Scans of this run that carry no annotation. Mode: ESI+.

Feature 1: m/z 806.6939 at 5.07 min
strong (>30%): 566.7279 693.2961 701.2451
medium (5-30%): 176.8802 178.8933 370.7644 412.7920 414.7874 468.7498 488.7361 510.7645 512.7579 550.6936 590.6557 591.6466 592.6384 593.6343 600.6332 610.7465 648.6783 664.7297 713.2497

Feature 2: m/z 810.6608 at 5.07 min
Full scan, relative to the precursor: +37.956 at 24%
strong (>30%): 176.8821 508.6894 550.6969 552.7006 606.6758 650.6700
medium (5-30%): 105.0174 178.8820 412.7749 414.7703 418.7755 470.7571 472.7503 494.7914 510.6946 568.7371 570.7263 590.6557 608.6609 648.6891 688.6230 704.6619

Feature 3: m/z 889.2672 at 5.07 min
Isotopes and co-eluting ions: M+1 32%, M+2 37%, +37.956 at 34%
strong (>30%): 693.3072 701.2525 731.2576
medium (5-30%): 176.8783 713.2309 739.2067 769.2171 799.2326 829.2437
weak (<5%): 178.8783

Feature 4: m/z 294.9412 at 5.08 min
strong (>30%): 94.9313 96.9313 136.9418
medium (5-30%): 40.9640 66.8837 98.9269 123.1385 144.1352 158.8654 178.8613 180.9933 196.8882 199.1447 200.8459 201.0571 201.8770 202.2386 203.0948 255.0244 277.1113 278.8687 292.3510

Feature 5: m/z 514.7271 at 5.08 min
strong (>30%): 176.8839
medium (5-30%): 94.9326 136.9467 138.9373 178.8819 194.0138 220.9265 234.9282 236.9250 314.8012 316.7942 318.8988 372.7803 416.7444 452.7319

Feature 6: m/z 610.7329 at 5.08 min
strong (>30%): 176.8783 314.8012 370.7643 414.7787
medium (5-30%): 103.0064 136.9451 138.9208 172.1110 178.8801 218.9507 234.9261 274.2738 282.0648 316.8042 316.9218 332.9181 355.0868 356.0938 412.7775 454.7197 468.7617 508.6765

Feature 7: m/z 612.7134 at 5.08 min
strong (>30%): 176.8801 372.7668 452.7170
medium (5-30%): 136.9435 178.8782 234.9239 236.9293 274.9282 290.8919 314.7963 316.7967 316.9318 318.9039 356.8713 370.7616 390.7289 412.7832 414.7844 416.8879 426.8115 470.7294 550.6999

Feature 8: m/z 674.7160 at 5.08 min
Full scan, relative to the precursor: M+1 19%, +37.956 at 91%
strong (>30%): 176.8801 370.7643 372.7668 414.7758 452.7200 454.7137 470.7355 508.6923 550.7032
medium (5-30%): 126.9921 178.8819 314.8112 316.8067 374.7637 412.7718 416.7731 430.8043 468.7465 472.7531 514.7421 552.6970 568.7167

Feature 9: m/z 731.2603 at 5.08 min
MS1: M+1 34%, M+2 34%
strong (>30%): 701.2447
medium (5-30%): 176.8783 178.8801 412.7804 452.7080 468.7556 510.7642 566.7444 657.2104
weak (<5%): 430.8072

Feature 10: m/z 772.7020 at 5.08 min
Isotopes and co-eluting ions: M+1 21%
strong (>30%): 176.8801 452.7110 470.7477 508.6765 550.6933 552.6970 568.7301 606.6755
medium (5-30%): 178.8763 370.7724 372.7613 412.7775 414.7729 454.7107 468.7434 512.7608 514.7581 566.7310 570.7327 648.6708 650.6732 701.2410

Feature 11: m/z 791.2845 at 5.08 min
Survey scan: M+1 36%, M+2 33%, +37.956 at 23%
strong (>30%): 693.3032 701.2484
medium (5-30%): 176.8820
weak (<5%): 657.2177 713.2380 731.2648

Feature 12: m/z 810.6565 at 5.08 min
strong (>30%): 508.6859 552.6970 606.6686 693.2847 701.2521
medium (5-30%): 176.8745 178.8819 452.7230 454.7077 472.7562 510.6943 546.6607 550.7032 564.7220 568.7301 570.7227 590.6315 592.7646 608.6779 650.6732 688.6226 704.6317

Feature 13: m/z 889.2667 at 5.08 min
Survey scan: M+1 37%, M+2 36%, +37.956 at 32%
strong (>30%): 693.3032 701.2521 731.2420 739.1987
medium (5-30%): 176.8783 713.2380 769.2011 799.2481 829.2393
weak (<5%): 619.6068 620.6112

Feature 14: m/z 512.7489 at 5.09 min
strong (>30%): 176.8839 314.8012 316.8017
medium (5-30%): 71.0095 85.8757 136.9418 138.8529 142.8944 174.0005 178.8819 199.9229 234.9325 235.8122 240.7802 241.1227 241.8434 242.0379 243.7463 243.9570 244.1502 370.7805 414.7500

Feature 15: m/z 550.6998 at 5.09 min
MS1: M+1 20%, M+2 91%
strong (>30%): 176.8801 452.7200
medium (5-30%): 53.0742 88.9065 178.8763 186.1055 314.8062 316.7917 379.1841 388.6676 390.8456 414.7586 451.0500 472.7684 511.5236
weak (<5%): 353.0585 353.1958 354.8988 359.7390 360.9128 362.8725 392.7317

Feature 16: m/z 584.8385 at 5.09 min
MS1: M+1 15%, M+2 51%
strong (>30%): 94.9354 176.8839 192.9152 234.9282 290.8943 418.7235 454.7137 550.6801
medium (5-30%): 64.0086 119.9500 138.9241 178.8876 180.8818 222.8378 226.8247 299.8087 314.7614 332.8899 362.7494 376.8725 386.8661 416.7100

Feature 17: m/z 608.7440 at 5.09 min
strong (>30%): 176.8801 314.8037 412.7832 454.7017
medium (5-30%): 48.9447 94.9367 138.9241 153.9199 178.8782 187.2095 234.8119 269.8556 290.8943 316.7992 334.8698 350.7649 359.3127 388.7148 416.9395 429.8947 437.0604 452.7260

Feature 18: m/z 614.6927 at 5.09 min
strong (>30%): 176.8783 178.8801 418.8817 452.7140 454.7167
medium (5-30%): 72.0102 110.0389 163.9377 196.7995 220.9098 251.8630 256.8320 291.3259 314.8561 372.7695 374.7692 396.8028 428.8084 446.6850 472.7256 508.7018 552.7036

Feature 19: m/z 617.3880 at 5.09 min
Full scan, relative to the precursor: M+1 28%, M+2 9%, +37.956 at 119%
strong (>30%): 617.3909
weak (<5%): 86.0947 176.8876 177.8778 178.8819 182.2130 219.1462 225.1346 228.1728 253.1762 298.8215 398.8070 399.2477 454.7167 470.3300 481.2892 498.3143 516.3280 555.3831 573.3511 599.3558 615.4822

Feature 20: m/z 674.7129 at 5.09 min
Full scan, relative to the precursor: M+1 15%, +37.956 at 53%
strong (>30%): 452.7170
medium (5-30%): 176.8820 178.8763 314.8012 316.8017 370.7643 372.7722 414.7844 416.7903 454.6987 468.7404 470.7446 508.6765 514.7294 550.6933 552.6937 568.7234

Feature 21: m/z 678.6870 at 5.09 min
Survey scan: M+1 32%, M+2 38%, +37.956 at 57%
strong (>30%): 454.7137 456.7267 510.6848
medium (5-30%): 94.9271 99.9106 160.1575 176.8801 178.8838 183.0296 222.8273 238.2941 242.8695 250.2531 316.8067 362.6584 367.3382 372.7640 374.7583 452.7230 472.7409 508.6891 554.7010

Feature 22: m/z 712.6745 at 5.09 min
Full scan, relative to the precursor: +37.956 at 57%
strong (>30%): 176.8876 178.8744 452.7260 454.7017 472.7195 508.6765 526.7491 552.6937
medium (5-30%): 74.0772 130.1168 147.9275 180.8742 189.9112 231.0434 233.1309 306.8874 316.7917 418.8846 470.7294 510.6912 550.6999 554.8135

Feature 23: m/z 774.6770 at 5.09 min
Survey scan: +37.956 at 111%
strong (>30%): 176.8801 508.6828 552.6871 590.6417 606.6582 608.6745
medium (5-30%): 452.7170 454.7077 456.7267 470.7385 472.7440 510.6785 514.7262 550.6933 554.6977 570.7193 591.6395 650.6840 753.5580
weak (<5%): 51.0382 59.9944 178.8876

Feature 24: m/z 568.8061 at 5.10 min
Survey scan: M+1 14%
strong (>30%): 94.9327 176.8784
medium (5-30%): 131.8475 136.9485 138.9408 141.8197 148.0353 178.8746 236.8646 274.8632 279.9378 295.7783 314.8090 316.7920 337.1035 370.7700 372.7725 400.7631 402.4022 414.7704 441.1601 469.1638

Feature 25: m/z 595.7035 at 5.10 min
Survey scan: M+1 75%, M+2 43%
strong (>30%): 176.8784 178.8765 316.7895 374.8076 544.7734
medium (5-30%): 46.0367 47.8974 64.0908 94.9286 96.9950 98.1194 109.0945 180.8687 183.1040 212.0255 249.0320 268.2491 275.1359 289.0327 294.2768 303.6832 314.7940

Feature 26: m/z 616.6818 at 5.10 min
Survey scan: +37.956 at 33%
strong (>30%): 176.8822 314.8564 396.8060 454.7201 456.7121 510.6948
medium (5-30%): 94.9341 138.8364 178.8802 216.0926 222.0205 253.1831 298.8291 318.7912 330.8344 332.8210 350.3126 354.7906 358.8336 360.8277 369.9667 452.7204

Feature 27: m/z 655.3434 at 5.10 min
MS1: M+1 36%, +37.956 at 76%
strong (>30%): 176.8784 178.8821 542.6893 553.9405 611.3095 617.3914 637.3426 638.3400 653.3473
medium (5-30%): 143.8689 177.8798 186.9771 230.0108 237.9668 262.8991 268.3205 276.1252 284.0370 289.3530 311.2285 326.2771 341.1096

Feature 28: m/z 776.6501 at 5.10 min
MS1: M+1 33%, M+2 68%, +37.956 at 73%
strong (>30%): 176.8822 510.6916 590.6423 592.6351 608.6681
medium (5-30%): 178.8821 215.2608 242.7865 248.1191 260.9000 279.2023 304.7053 399.7087 442.1466 452.7234 454.7111 508.6959 512.6880 552.6843 554.7081 591.6366 610.6738

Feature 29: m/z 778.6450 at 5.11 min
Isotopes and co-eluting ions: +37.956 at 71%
strong (>30%): 510.6884 592.6351 610.6668
medium (5-30%): 168.0388 176.1577 176.8784 178.8877 319.0146 321.3810 433.3578 508.6959 512.6753 516.1688 541.6454 550.5388 552.7041 554.7114 556.6793 590.6389 593.6448 594.6383 608.6542

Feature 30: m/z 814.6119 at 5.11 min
strong (>30%): 176.8784 590.6525 592.6385 646.5970 690.6125
medium (5-30%): 62.0672 82.9923 94.9341 178.8708 374.8457 458.8320 507.0237 534.7401 550.7729 552.7570 584.6293 598.6822 608.6473 610.6668 632.6926 648.5999 708.6446

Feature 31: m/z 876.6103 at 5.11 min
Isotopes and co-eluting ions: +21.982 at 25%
strong (>30%): 646.5970 648.6034 690.6051
medium (5-30%): 176.8803 505.7713 592.6317 594.6383 654.6699 659.5730 660.5804 661.5704 688.6048 692.6083 708.6184
weak (<5%): 199.2341 283.0904 285.7449 330.0016 335.2740 367.7993 399.2846 448.3027

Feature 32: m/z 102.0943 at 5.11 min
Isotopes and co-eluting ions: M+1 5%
strong (>30%): 58.0692
medium (5-30%): 41.0405 42.0350 43.0589 59.0770 72.0472 87.0729
weak (<5%): 40.0019 44.0513 45.9519 46.0672 50.9058 53.9058 60.0456 60.9748 62.0849 70.0689 71.0226 72.8943 75.8918 77.0667 102.0943

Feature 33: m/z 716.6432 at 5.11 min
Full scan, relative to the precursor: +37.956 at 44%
strong (>30%): 58.0660 176.8859 452.7802 512.6880 592.6351 626.5989
medium (5-30%): 171.8587 178.8689 311.3525 366.1866 392.4758 396.8032 454.7231 461.7265 464.7088 474.6990 485.5754 496.7849 503.0884 530.6401 534.7043 540.9980

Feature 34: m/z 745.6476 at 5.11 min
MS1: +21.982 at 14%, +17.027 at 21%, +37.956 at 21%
strong (>30%): 176.8803 590.6490
medium (5-30%): 53.9894 68.9429 178.8746 337.0544 403.4262 452.3407 452.7084 452.9686 456.5380 468.8839 531.2587 543.0331 559.6376 579.7531 591.6195 592.6385 624.5812 686.4417 716.4024 723.0721

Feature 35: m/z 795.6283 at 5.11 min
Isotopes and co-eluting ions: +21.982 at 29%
strong (>30%): 176.8803 591.6298 592.6283 618.6317
medium (5-30%): 162.8115 178.8614 256.2717 303.9771 425.4222 499.6929 507.0015 578.6539 579.3437 590.6252 590.7823 599.6179 600.6369 609.7468 611.7543 617.6289 619.6388 622.6230

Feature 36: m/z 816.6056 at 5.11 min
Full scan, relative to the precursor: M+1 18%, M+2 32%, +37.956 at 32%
strong (>30%): 176.8747 634.7233 648.5963
medium (5-30%): 49.9100 76.9767 94.9300 169.1592 178.8708 186.8714 259.9701 333.9654 371.7231 413.0035 534.7336 536.7113 552.7603 592.6317 594.6554 646.6114 650.5914 680.6290 692.6008

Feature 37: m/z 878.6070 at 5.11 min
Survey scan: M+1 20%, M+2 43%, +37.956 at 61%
strong (>30%): 176.8803 648.6034 650.6057 692.6157
medium (5-30%): 101.1380 165.0301 178.8802 275.3061 447.5145 489.0377 494.2228 544.5078 544.8456 592.6660 594.6314 607.6145 610.2501 646.5720 652.5895 661.5994 662.5974 694.5773

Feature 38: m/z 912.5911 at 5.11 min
strong (>30%): 646.6006 648.6106 690.6199 708.6334 728.5469 744.5890 746.5652 788.6086
medium (5-30%): 176.8896 201.7773 214.1056 256.8300 276.9244 279.9496 378.8370 380.9105 504.8362 592.6454 665.5853 688.6196 730.6879 878.5231

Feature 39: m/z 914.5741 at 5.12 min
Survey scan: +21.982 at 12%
strong (>30%): 176.8784 728.5432 730.5588 746.5845 790.5555
medium (5-30%): 191.8102 228.8954 289.8696 305.3509 338.3897 354.0709 424.7471 544.8096 552.7041 571.8955 590.6901 648.5820 692.6415 730.7031 744.5851 748.5672 808.6009

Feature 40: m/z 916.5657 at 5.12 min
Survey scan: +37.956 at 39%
strong (>30%): 730.5359 748.5595
medium (5-30%): 63.0554 75.8832 97.8536 116.9431 176.8878 178.8821 180.8801 221.2025 276.0341 366.4152 367.8370 468.3606 546.4082 548.5391 572.7225 633.3326 649.6346 688.6970 690.6790 692.6008

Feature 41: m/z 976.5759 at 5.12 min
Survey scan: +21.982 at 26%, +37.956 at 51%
strong (>30%): 728.5432 729.5411 730.5322 746.5768
medium (5-30%): 176.8765 204.8794 225.9537 237.9581 265.8789 312.8347 330.3003 348.8989 378.2682 387.2369 430.3410 565.2269 731.5657 737.5648 738.5308 744.5851 748.5749 790.5792

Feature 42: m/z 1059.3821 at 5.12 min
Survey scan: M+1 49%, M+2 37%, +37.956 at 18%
strong (>30%): 1059.3969
medium (5-30%): 746.6113 780.5193 781.5326
weak (<5%): 76.9434 141.8465 176.8803 183.8578 400.8559 448.6628 521.7555 544.3176 622.8895 634.0508 676.0464 689.9109 710.5576 728.5621 743.7034 758.0289 758.5514 759.5464

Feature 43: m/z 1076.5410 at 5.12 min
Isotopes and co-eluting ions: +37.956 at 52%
strong (>30%): 784.5056 786.5184 797.5016 798.5536 799.4991 828.5319 829.5233 830.5315 846.5533 1059.3557 1059.5112
medium (5-30%): 178.8802 187.8775 190.0722 253.9193 332.1700 334.3919 396.0896 465.7698 488.1585 544.5833 661.1801

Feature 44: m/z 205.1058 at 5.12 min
strong (>30%): 100.0234
medium (5-30%): 60.0817 85.0316 86.0324 146.0351
weak (<5%): 45.0580 57.0321 67.0438 73.0121 96.0853 115.0560

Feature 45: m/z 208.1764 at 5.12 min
strong (>30%): 193.1561 208.1741
medium (5-30%): 40.9596 45.9320 60.0828 64.0774 72.0653 77.9739 79.0086 82.9695 84.8801 85.0005 89.9235 94.0764 100.0291 137.0016 138.1142 146.0334 154.1560 178.1222 181.1075 192.1555

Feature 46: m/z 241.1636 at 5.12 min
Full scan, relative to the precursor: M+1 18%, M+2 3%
strong (>30%): 98.9777 241.1607
medium (5-30%): 40.9623 58.0641 70.0679 72.0808 84.0818 94.9330 96.9316 100.1134 116.0743 116.9875 128.1068 168.1049 178.8789 196.1030

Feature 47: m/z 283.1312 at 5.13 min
strong (>30%): 58.0662 81.0503 98.9819 122.0808 123.0829 137.0624 140.1049 144.0498 170.8988 178.8789 180.8560 238.8855 241.1694 265.1424
medium (5-30%): 208.0504 208.1559 211.1431 211.8154 212.1490 212.8742 213.8945 214.8719

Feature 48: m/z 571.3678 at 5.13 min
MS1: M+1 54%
strong (>30%): 174.1217 374.8250 571.3730
medium (5-30%): 98.9357 160.8864 176.8864 178.8751 187.7760 224.2254 277.8428 312.7188 314.7900 365.1745 367.1754 368.8280 368.9386 375.7997 445.8970 473.4336 529.8036 530.3504 552.6232

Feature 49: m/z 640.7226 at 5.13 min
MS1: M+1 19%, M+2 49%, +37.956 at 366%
strong (>30%): 454.7124
medium (5-30%): 176.8827 178.8808
weak (<5%): 372.7655 452.7217

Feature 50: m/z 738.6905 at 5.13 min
strong (>30%): 508.6879
medium (5-30%): 176.8808 178.8826 452.7188 454.7184 456.7225 510.6868 522.6820 552.6793 554.6998
weak (<5%): 94.9303 370.7765 512.6864 521.6672 570.7551

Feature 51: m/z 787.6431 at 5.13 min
strong (>30%): 176.8846 178.8808 452.7158 508.6974 510.6836 549.6670 550.6592 567.8278 572.6638
medium (5-30%): 54.9104 146.8719 173.8807 178.1428 249.8851 250.8213 255.2049 291.1831 338.7993 454.7094 501.2129 551.6556 552.6925

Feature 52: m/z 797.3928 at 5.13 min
strong (>30%): 797.3889
medium (5-30%): 62.0087 94.9261 125.0757 176.8752 217.9088 275.9345 331.3340 391.0167 426.8015 439.2743 505.0872 519.1729 537.5825 542.4421 558.3700 565.6263 568.5078 580.3133 582.6516 583.6460 591.6418

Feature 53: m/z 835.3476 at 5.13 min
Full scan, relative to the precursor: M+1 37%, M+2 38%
strong (>30%): 176.8827 835.3484
medium (5-30%): 63.9324 74.9072 104.9328 146.8804 176.0221 178.8601 241.0560 246.0125 249.8673 285.2970 288.9762 319.1285 330.1992 333.8740 346.3609 590.6406 591.6452 606.6813 607.6786 797.4087

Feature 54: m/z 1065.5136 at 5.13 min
strong (>30%): 74.9948 127.8683 141.9139 159.8062 182.8574 186.1119 205.9335 207.2282 211.7991 217.2330 224.8677 247.8322 273.2750 309.9911 331.8765 424.0709 433.3796 786.5364 826.5292 835.3403 901.6108 1019.1026

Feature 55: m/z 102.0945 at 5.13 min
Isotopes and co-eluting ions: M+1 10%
strong (>30%): 58.0673
medium (5-30%): 41.0397 42.0361 43.0554 59.0772
weak (<5%): 44.0543 44.9063 46.9558 48.9606 49.9320 51.9005 53.9348 55.0062 56.0535 56.9026 59.9804 61.0299 66.0396 71.1046 82.8914 98.8966 102.0960

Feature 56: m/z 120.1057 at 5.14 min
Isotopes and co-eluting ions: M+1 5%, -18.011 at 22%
strong (>30%): 58.0662 59.0729 102.0946
medium (5-30%): 43.0185 44.0505 45.0599 60.0817 61.0288 120.1059

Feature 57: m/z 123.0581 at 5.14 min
strong (>30%): 41.0289 42.0342 80.0513 102.0974
medium (5-30%): 40.0198 41.9159 46.9491 53.0406 58.0683 59.0740 61.0167 67.0553 70.9885 77.0410 78.0434 79.0436 82.0567 95.0508 96.0509 102.9569 106.0254 123.0610

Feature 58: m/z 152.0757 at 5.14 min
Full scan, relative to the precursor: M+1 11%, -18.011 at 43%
strong (>30%): 45.0420 49.9231 50.0622 56.0535 61.0123 63.0098 77.0410 79.0598 80.0513 89.9355 92.0536 106.0674 107.0742 108.0844 123.0704 134.0696 135.0070 138.8518 152.0726
medium (5-30%): 42.0461 43.0194 47.0493

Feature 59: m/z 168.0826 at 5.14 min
strong (>30%): 95.0631
medium (5-30%): 68.0510 82.0542 83.0655 97.0770 107.0640 109.0670 124.0906

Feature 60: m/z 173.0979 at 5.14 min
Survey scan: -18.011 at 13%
strong (>30%): 70.0644 95.0631
medium (5-30%): 43.0194 56.0545 68.0510 69.0388 83.0617 93.0324 97.0797 107.0626 109.0699 111.0426 116.0758 124.0874 155.0821 156.0690
weak (<5%): 65.0735 66.0373 73.0457 95.9449 100.9476 101.0648

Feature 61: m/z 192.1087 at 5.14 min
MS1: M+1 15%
strong (>30%): 146.0996 147.1104 192.1087
medium (5-30%): 42.0306 70.0785 71.8758 74.0606 76.0623 80.9415 90.0648 107.1208 117.0651 124.9861 125.0867 126.0663 132.0869 134.1006 148.1093 149.1184 174.0753 176.8621 177.0865

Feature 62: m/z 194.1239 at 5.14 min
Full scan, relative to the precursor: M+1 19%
strong (>30%): 58.0673 68.0522 107.0509 112.0296 135.0510 147.1104 148.0460
medium (5-30%): 40.9848 48.9527 73.9953 89.0143 98.0375 99.0546 120.0613 124.9405 146.1030 149.0909 150.0930 165.1642 182.1549 188.2307 192.1068

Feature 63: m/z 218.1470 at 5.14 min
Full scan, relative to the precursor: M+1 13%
strong (>30%): 85.0316 113.0643 159.0680
medium (5-30%): 43.0194 45.0354 57.0352 60.0828 69.0365 84.0844 87.0483 115.0424 141.0563 145.0788

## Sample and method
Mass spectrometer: ABI Sciex 6600 TripleTOF
Run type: pooled QC
Sample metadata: chromatography: Reversed phase; ACQUITY UPLC BEH Amide (100 x 2.1mm,1.7um); material: Breast cancer cells; treatment: quality control
Project: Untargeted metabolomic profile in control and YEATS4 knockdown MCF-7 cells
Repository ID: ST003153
